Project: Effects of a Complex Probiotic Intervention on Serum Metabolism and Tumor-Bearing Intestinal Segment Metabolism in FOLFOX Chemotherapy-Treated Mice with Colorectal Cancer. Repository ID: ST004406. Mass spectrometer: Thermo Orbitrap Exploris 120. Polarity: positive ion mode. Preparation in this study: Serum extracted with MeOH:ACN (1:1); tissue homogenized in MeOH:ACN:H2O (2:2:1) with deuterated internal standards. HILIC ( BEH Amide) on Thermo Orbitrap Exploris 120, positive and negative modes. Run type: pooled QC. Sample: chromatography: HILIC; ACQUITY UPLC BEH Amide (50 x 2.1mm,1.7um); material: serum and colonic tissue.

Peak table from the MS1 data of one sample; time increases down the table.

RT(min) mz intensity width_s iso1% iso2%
0.20 395.055 1.3e6 3 - -
0.20 651.139 9.1e5 2 - -
0.21 654.452 9.2e5 3 45 -
0.25 83.060 2.3e6 6 - -
0.26 308.025 3.4e6 3 - -
0.26 938.285 3.4e6 3 77 66
0.26 689.158 3.3e6 2 - -
0.26 241.074 3.3e6 2 - -
0.26 797.160 3.1e6 3 - -
0.26 322.077 3.0e6 3 - -
0.26 798.160 2.9e6 3 - -
0.26 682.541 2.8e6 3 - -
0.26 707.169 2.7e6 3 - -
0.26 167.055 2.6e6 3 - -
0.26 636.555 2.5e6 3 - -
0.26 1147.326 2.4e6 3 107 -
0.26 429.088 2.4e6 3 - -
0.26 94.584 2.3e6 3 - -
0.26 667.176 2.1e6 3 - -
0.26 708.169 2.1e6 3 - -
0.26 505.086 1.7e6 2 - -
0.26 382.044 1.7e6 3 - -
0.26 359.028 1.6e6 3 - -
0.26 871.177 1.5e6 3 84 -
0.26 781.187 1.4e6 3 - -
0.26 782.187 1.2e6 3 - -
0.26 447.383 1.2e6 3 - -
0.26 503.107 6.9e5 3 - -
0.27 952.300 2.2e6 3 94 78
0.27 1012.303 1.7e6 3 77 90
0.27 447.098 8.2e5 3 - -
0.28 380.337 2.6e6 3 - -
0.28 452.394 2.3e6 3 - -
0.28 408.368 1.7e6 3 - -
0.28 394.352 1.4e6 3 - -
0.29 296.243 2.7e6 3 - -
0.29 512.415 2.7e6 3 - -
0.29 842.589 2.4e6 2 - -
0.29 815.563 2.2e6 3 - -
0.29 268.212 8.8e5 8 - -
0.30 591.429 2.7e6 2 - -
0.30 823.543 2.0e6 4 - -
0.30 384.259 1.2e6 3 - -
0.31 740.521 3.4e6 2 39 -
0.31 776.558 2.9e6 2 - -
0.31 720.587 1.9e6 3 - -
0.31 702.540 1.0e6 3 - -
0.31 318.300 4.4e5 3 - -
0.33 718.537 2.9e6 3 - -
0.33 742.536 1.7e6 3 - -
0.33 716.521 1.4e6 3 - -
0.33 238.173 4.8e5 5 - -
0.34 770.509 3.1e6 4 46 -
0.34 416.214 2.1e6 4 - -
0.34 772.523 2.0e6 4 54 -
0.34 251.185 1.9e6 5 - -
0.34 728.521 1.7e6 5 41 -
0.34 165.051 1.5e6 3 - -
0.34 172.063 9.2e5 7 - -
0.34 744.495 9.1e5 3 - -
0.34 826.564 7.6e5 3 - -
0.34 207.076 6.5e5 5 - -
0.34 140.002 5.4e5 3 - -
0.35 214.180 9.3e5 5 - -
0.35 158.165 7.8e5 3 - -
0.35 140.118 6.8e5 3 - -
0.35 273.167 5.9e5 3 - -
0.35 97.076 5.8e5 15 - -
0.35 798.162 5.3e5 3 81 -
0.35 219.113 5.3e5 4 - -
0.35 193.144 4.0e5 4 - -
0.35 275.125 3.8e5 3 - -
0.35 871.180 3.8e5 3 - -
0.35 317.193 3.6e5 3 - -
0.36 172.133 2.7e6 5 - -
0.36 237.169 2.5e6 5 - -
0.36 259.151 1.4e6 4 - -
0.36 454.171 1.2e6 3 - -
0.36 251.139 1.0e6 6 - -
0.36 565.365 6.0e5 3 - -
0.36 603.327 4.4e5 3 - -
0.36 145.076 4.2e5 6 - -
0.36 408.293 4.1e5 3 - -
0.36 837.547 4.0e5 4 - -
0.36 724.143 3.8e5 3 - -
0.37 302.207 2.6e6 5 19 -
0.37 132.102 1.9e6 7 - -
0.37 184.060 1.8e6 3 - -
0.37 281.149 1.3e6 6 - -
0.37 136.062 9.1e5 5 - -
0.37 161.071 8.8e5 7 - -
0.37 122.081 8.8e5 5 - -
0.37 295.165 8.5e5 3 - -
0.37 166.050 6.7e5 3 - -
0.37 190.050 6.2e5 5 - -
0.37 179.070 6.1e5 3 - -
0.37 250.178 6.1e5 3 - -
0.37 126.102 5.5e5 5 - -
0.37 337.273 4.8e5 4 - -
0.37 375.214 4.6e5 3 - -
